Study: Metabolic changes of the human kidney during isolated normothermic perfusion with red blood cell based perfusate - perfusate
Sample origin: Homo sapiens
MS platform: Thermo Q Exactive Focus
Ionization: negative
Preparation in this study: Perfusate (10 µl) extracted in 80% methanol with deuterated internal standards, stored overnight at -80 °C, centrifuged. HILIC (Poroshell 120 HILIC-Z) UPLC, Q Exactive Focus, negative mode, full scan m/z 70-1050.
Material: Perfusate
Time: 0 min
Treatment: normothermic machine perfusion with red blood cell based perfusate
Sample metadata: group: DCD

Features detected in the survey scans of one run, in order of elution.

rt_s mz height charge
930 78.958 1.8e5 -
930 196.903 3.4e4 -
931 174.908 3.8e4 -
931 174.892 1.3e5 -
931 118.999 4.6e4 -
932 96.977 8.4e4 -
932 76.970 6.2e4 -
933 175.017 1.8e5 -
933 78.958 1.6e5 -
933 149.108 3.3e4 -
935 78.958 1.7e5 -
935 174.892 1.2e5 -
936 181.071 3.3e4 -
936 90.028 4.6e4 -
936 125.900 3.3e4 -
937 196.903 3.5e4 -
939 111.009 6.8e4 -
939 78.958 1.9e5 -
939 76.970 6.6e4 -
940 174.899 4.9e4 -
941 125.900 3.7e4 -
944 118.999 4.5e4 -
944 76.970 5.9e4 -
945 119.070 5.4e4 -
945 78.958 2.1e5 -
946 115.007 2.0e5 -
947 76.970 5.9e4 -
948 88.040 3.6e4 -
948 125.900 3.4e4 -
948 78.958 1.8e5 -
949 174.907 3.8e4 -
950 175.020 1.6e5 -
950 76.970 6.4e4 -
951 175.005 4.2e4 -
951 125.900 3.4e4 -
952 174.893 1.4e5 -
952 174.899 4.7e4 -
953 175.020 1.4e5 -
953 76.970 6.2e4 -
953 115.007 2.0e5 -
953 78.958 1.8e5 -
953 125.900 3.9e4 -
954 175.017 1.7e5 -
954 131.082 1.5e5 -
955 196.903 4.1e4 -
955 78.958 9.8e4 -
956 74.033 4.0e4 -
956 156.894 3.4e4 -
956 173.104 2.2e5 -
957 140.120 5.6e4 -
958 185.140 7.0e4 -
959 183.130 1.6e5 -
959 119.070 4.7e4 -
960 78.958 1.0e5 -
960 196.903 4.2e4 -
962 136.991 6.2e4 -
962 92.034 2.4e5 -
962 78.958 1.5e5 -
962 76.970 5.7e4 -
963 125.900 3.5e4 -
963 174.896 1.6e5 -
963 175.022 4.3e4 -
964 76.970 6.2e4 -
964 78.958 1.9e5 -
964 174.892 1.3e5 -
964 175.016 1.3e5 -
965 76.970 6.9e4 -
966 174.895 1.6e5 -
968 78.958 1.7e5 -
970 125.900 4.3e4 -
971 78.958 1.7e5 -
972 175.021 6.6e4 -
972 175.019 1.6e5 -
972 175.016 1.3e5 -
973 118.999 4.7e4 -
973 92.034 2.4e5 -
973 174.893 1.5e5 -
974 119.069 5.6e4 -
975 78.958 1.4e5 -
975 76.970 6.8e4 -
978 78.958 1.6e5 -
978 119.070 5.2e4 -
979 96.977 9.4e4 -
982 174.893 1.3e5 -
982 131.071 5.0e4 -
982 118.999 4.1e4 -
983 103.040 1.5e5 -
983 136.991 6.7e4 -
984 78.958 1.7e5 -
985 105.019 1.4e5 -
985 118.999 4.7e4 -
986 117.056 3.9e4 -
986 119.069 5.1e4 -
986 174.899 4.9e4 -
987 78.958 1.4e5 -
988 92.034 2.4e5 -
989 78.958 1.6e5 -
989 175.016 1.2e5 -
989 374.865 3.6e4 -
989 111.009 7.4e4 -
990 136.991 6.3e4 -
990 130.060 3.4e4 -
991 76.970 6.9e4 -
992 174.895 1.6e5 -
992 115.040 1.4e5 -
994 175.018 1.5e5 -
994 119.070 5.4e4 -
994 174.893 1.2e5 -
995 143.071 8.9e4 -
995 119.000 5.1e4 -
996 130.060 3.3e4 -
997 78.959 9.5e4 -
997 90.028 4.6e4 -
997 119.001 4.2e4 -
998 92.034 2.6e5 -
998 156.894 3.3e4 -
998 103.003 5.3e4 -
999 78.958 1.6e5 -
999 174.893 1.3e5 -
999 118.999 5.0e4 -
1001 76.970 6.5e4 -
1001 175.020 1.4e5 -
1001 119.001 4.8e4 -
1002 125.900 3.7e4 -
1002 119.069 5.5e4 -
1003 118.999 4.5e4 -
1003 115.007 2.0e5 -
1003 174.893 1.4e5 -
1004 358.906 4.4e4 -
1005 78.958 1.5e5 -
1005 175.018 1.5e5 -
1006 115.007 1.9e5 -
1007 118.999 5.2e4 -
1008 115.007 1.8e5 -
1009 78.958 1.6e5 -
1009 125.900 3.6e4 -
1011 76.970 7.4e4 -
1012 175.019 1.4e5 -
1012 96.977 8.7e4 -
1015 122.025 3.6e4 -
1015 175.017 1.5e5 -
1015 119.070 5.3e4 -
1016 174.893 1.3e5 -
1016 118.999 4.9e4 -
1017 131.071 4.5e4 -
1018 175.020 1.3e5 -
1018 119.070 4.9e4 -
1019 76.970 6.5e4 -
1020 78.958 1.7e5 -
1021 174.894 1.5e5 -
1024 115.007 1.8e5 -
1024 119.069 5.2e4 -
1024 78.958 1.4e5 -
1025 174.895 1.5e5 -
1025 119.000 5.6e4 -
1026 76.970 5.5e4 -
1027 125.900 3.3e4 -
1029 119.070 5.1e4 -
1030 118.999 4.2e4 -
1030 174.893 1.2e5 -
1031 175.018 1.5e5 -
1032 78.958 1.8e5 -
1033 78.958 1.3e5 -
1033 175.020 1.0e5 -
1034 119.070 4.0e4 -
1034 305.875 3.3e4 -
1034 174.894 1.4e5 -
1034 119.000 5.3e4 -
1034 175.005 3.3e4 -
1035 120.035 1.5e5 -
1036 76.970 6.4e4 -
1036 119.069 5.4e4 -
1036 115.007 2.1e5 1
1036 174.899 5.7e4 -
1042 174.896 9.6e4 -
1043 175.017 1.4e5 -
1043 125.900 3.6e4 -
1044 119.000 5.3e4 -
1045 78.958 1.5e5 -
1045 162.982 8.4e4 -
1045 76.970 6.3e4 -
1046 76.970 6.3e4 -
1047 119.070 4.5e4 -
1047 101.024 1.3e5 1
1048 228.008 3.3e4 -
1048 136.991 6.6e4 -
1050 175.020 1.0e5 -
1051 76.970 6.8e4 -
1053 175.017 1.3e5 -
1053 174.899 3.8e4 -
1054 76.970 6.3e4 -
1054 171.102 1.6e5 -
1054 78.958 1.4e5 -
1055 174.895 1.3e5 -
1055 119.000 5.3e4 -
1057 175.018 1.4e5 -
1058 156.895 3.3e4 -
1059 76.970 6.1e4 -
1060 174.893 1.3e5 -
1060 175.021 4.9e4 -
1061 78.958 1.4e5 -
1064 78.958 1.4e5 -
1064 174.896 1.2e5 -
1064 119.001 5.0e4 -
1064 174.899 4.0e4 -
1065 175.017 1.2e5 -
1066 174.893 1.3e5 -
1066 130.060 3.3e4 -
1067 78.958 1.4e5 -
1068 174.894 1.2e5 -
1068 76.970 6.9e4 -
1070 175.019 1.3e5 -
1071 78.958 1.5e5 -
1071 174.894 1.3e5 -
1071 119.000 5.2e4 -
1073 76.970 6.2e4 -
1073 119.001 4.9e4 -
1075 105.019 1.4e5 -
1075 174.894 1.4e5 -
1075 76.970 5.8e4 -
1075 125.900 3.3e4 -
1076 175.020 1.2e5 -
1076 119.070 4.7e4 -
1076 119.000 5.2e4 -
1077 138.019 6.3e4 -
1078 174.893 1.2e5 -
1078 118.999 4.6e4 -
1078 125.900 3.2e4 -
1079 76.970 6.7e4 -
1079 174.899 3.9e4 -
1079 78.958 1.3e5 -
1082 78.959 8.7e4 -
1082 174.891 4.6e4 -
1083 76.970 5.9e4 -
1084 119.000 5.4e4 -
1084 78.958 1.4e5 -
1084 140.986 1.0e5 -
1085 174.895 1.3e5 -
1085 360.958 8.4e4 -
1086 92.034 2.5e5 -
1086 175.017 1.2e5 -
1087 76.970 6.6e4 -
1090 175.019 1.3e5 -
1090 76.970 6.3e4 -
1090 119.069 5.6e4 -
1090 105.019 1.5e5 -
1090 125.900 3.3e4 -
1091 76.970 7.0e4 -
1092 78.958 1.5e5 -
1094 174.893 1.1e5 -
1094 174.899 3.9e4 -
1095 175.017 1.2e5 -
1095 78.959 1.2e5 -
1096 118.999 4.7e4 -
1096 229.001 8.2e4 -
1099 276.887 5.1e4 -
1100 434.832 3.6e4 -
1101 157.005 1.2e5 -
1101 174.895 1.2e5 -
1101 76.970 7.1e4 -
1101 119.000 5.6e4 -
1103 125.900 3.4e4 -
1104 174.899 3.5e4 -
1104 124.040 5.7e4 -
1105 174.895 1.1e5 -
1105 136.991 7.1e4 -
1105 119.000 5.5e4 -
1106 78.959 8.3e4 -
1106 151.061 4.7e4 -
1107 78.958 1.1e5 -
1108 174.896 9.0e4 -
1108 173.072 5.6e4 -
1109 76.970 7.9e4 -
1110 114.936 3.9e4 -
1111 175.019 9.0e4 -
1111 196.895 9.1e4 -
1111 76.970 7.0e4 -
1112 151.040 3.6e4 -
1112 174.893 9.6e4 -
1113 76.970 7.3e4 -
1113 156.012 6.1e4 -
1114 156.005 1.8e5 -
1114 430.836 6.6e4 -
1114 412.826 4.0e4 -
1115 130.060 3.3e4 -
1116 276.879 8.8e4 -
1116 76.970 7.5e4 -
1116 342.947 4.6e4 -
1116 335.848 4.2e4 -
1116 228.009 3.4e4 -
1116 140.986 1.1e5 -
1117 428.910 4.3e4 -
1117 334.848 2.1e5 -
1117 314.897 3.9e4 -
1118 78.958 9.3e4 -
1118 174.899 3.8e4 -
1119 111.000 6.0e4 -
1119 119.070 5.2e4 -
1120 228.004 1.0e5 1
1120 119.000 5.8e4 -
1121 390.877 6.5e4 -
1121 76.970 7.7e4 -
1122 175.019 7.9e4 -
1122 119.070 5.6e4 -
1122 174.899 3.7e4 -
1122 167.983 2.1e5 -
1122 306.926 3.4e4 -
1124 148.973 4.0e4 -
1124 372.970 3.5e4 -
1124 125.900 3.8e4 -
1125 236.920 8.9e4 -
1125 324.937 7.4e4 -
1125 353.858 5.5e4 -
1125 202.035 3.6e4 -
1125 156.998 3.0e5 -
1126 76.970 7.1e4 -
1126 78.959 5.7e4 -
1126 78.958 8.5e4 -
1126 168.980 1.5e5 -
1126 372.867 4.8e4 -
1127 122.024 3.7e4 -
1127 294.890 1.3e5 -
1128 235.922 1.1e5 -
1128 125.900 3.3e4 -
1128 76.970 8.4e4 -
1128 167.987 5.1e4 -
1128 356.907 4.4e4 -
1129 368.943 6.8e4 -
1129 313.900 4.5e4 -
1129 348.103 1.4e5 -
1129 253.933 9.2e4 -
1129 76.970 8.6e4 -
1129 119.069 5.5e4 -
1131 467.047 4.8e4 -
1131 298.894 4.2e4 -
1132 119.000 5.0e4 -
1133 350.861 3.8e4 -
1134 96.960 9.5e4 -
1134 294.993 1.1e5 -
1134 245.015 1.1e5 -
1134 408.888 1.0e5 -
1134 288.082 7.4e4 -
1134 424.077 4.0e4 -
1134 288.949 3.3e4 -
1134 118.999 5.1e4 -
1136 349.098 9.4e4 -
1136 344.997 4.3e4 -
1136 119.070 5.0e4 -
1137 76.970 1.0e5 -
1137 254.930 8.0e4 -
1137 118.999 4.6e4 -
1138 190.035 3.9e4 -
1139 125.900 3.7e4 -
1139 119.000 5.0e4 -
1139 331.910 8.0e4 -
1139 174.895 4.8e4 -
1140 76.970 9.6e4 -
1141 175.019 4.5e4 -
1143 265.147 8.1e4 -
1143 254.938 4.9e4 -
1143 332.083 1.6e5 -
1144 388.893 4.8e4 -
1144 250.145 5.3e4 -
1144 197.903 4.3e4 -
1145 119.070 5.2e4 -
1146 285.919 7.0e4 -
1146 213.963 5.0e4 -
1146 125.900 4.3e4 -
1147 76.970 9.7e4 -
1148 191.056 3.2e4 -
1149 196.910 9.8e4 -
1149 78.959 4.4e4 -
1149 270.888 4.2e4 -
1150 125.900 4.0e4 -
1150 284.919 3.1e5 -
1150 118.999 4.7e4 -
1150 188.059 4.5e4 -
1151 96.977 1.3e5 -
1151 139.007 4.3e4 -
1151 76.970 1.0e5 -
1152 79.956 3.3e4 -
1153 288.081 1.0e5 -
1153 216.853 7.6e4 -
1153 316.044 1.2e5 -
1153 125.900 3.9e4 -
1154 184.994 1.2e5 -
1154 112.955 3.9e4 -
1155 76.970 9.6e4 -
1155 163.024 4.1e4 -
1155 119.069 4.1e4 -
1156 76.970 1.0e5 -
1156 290.077 3.7e4 -
1157 273.883 1.4e5 -
1157 292.086 1.2e5 -
1157 125.900 5.1e4 -
1157 167.057 1.9e5 -
1157 119.069 4.8e4 -
1159 125.900 4.6e4 -
1159 76.970 1.0e5 -
1159 158.952 8.0e4 -
